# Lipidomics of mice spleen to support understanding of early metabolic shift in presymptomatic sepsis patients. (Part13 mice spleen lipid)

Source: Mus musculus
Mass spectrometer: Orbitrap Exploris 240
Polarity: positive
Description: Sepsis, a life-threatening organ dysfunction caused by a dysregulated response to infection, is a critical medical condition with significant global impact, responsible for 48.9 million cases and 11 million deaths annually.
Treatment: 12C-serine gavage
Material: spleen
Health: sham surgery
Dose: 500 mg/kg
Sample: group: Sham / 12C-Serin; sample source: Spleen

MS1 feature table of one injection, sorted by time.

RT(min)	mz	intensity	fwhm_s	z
0.77	208.072	1.5e6	3	-
0.77	665.327	1.1e6	2	-
0.77	735.356	1.0e6	4	-
0.78	530.311	1.0e6	3	-
0.78	996.600	8.8e5	8	-
0.79	367.104	9.4e5	4	-
0.79	343.296	4.3e5	3	-
0.79	641.396	4.2e5	8	2
0.80	295.101	8.0e5	5	1
0.80	357.023	4.5e5	4	-
0.80	316.212	4.2e5	3	-
0.80	219.712	4.1e5	8	-
0.80	515.300	3.8e5	3	-
0.80	809.539	3.7e5	5	-
0.80	282.114	3.0e5	3	-
0.80	242.284	2.6e5	3	-
0.80	359.021	2.3e5	3	-
0.81	540.029	6.3e5	5	3
0.81	429.227	4.9e5	3	-
0.81	587.366	2.8e5	3	2
0.82	390.219	2.0e6	3	1
0.82	288.290	7.3e5	6	1
0.82	355.070	5.5e5	5	-
0.82	214.253	3.2e5	3	-
0.82	543.340	2.7e5	5	2
0.82	317.130	2.2e5	3	-
0.82	910.563	1.8e5	4	1
0.83	335.133	5.5e5	5	1
0.83	214.918	3.0e5	36	-
0.83	455.786	2.5e5	5	-
0.83	471.340	2.2e5	5	2
0.84	472.306	1.0e6	3	1
0.84	399.217	4.8e5	3	1
0.84	755.469	2.7e5	5	1
0.84	381.120	2.2e5	4	-
0.84	521.327	2.2e5	4	2
0.84	868.516	2.2e5	4	-
0.84	880.622	1.9e5	5	1
0.85	253.180	2.8e5	3	-
0.85	449.327	2.8e5	4	2
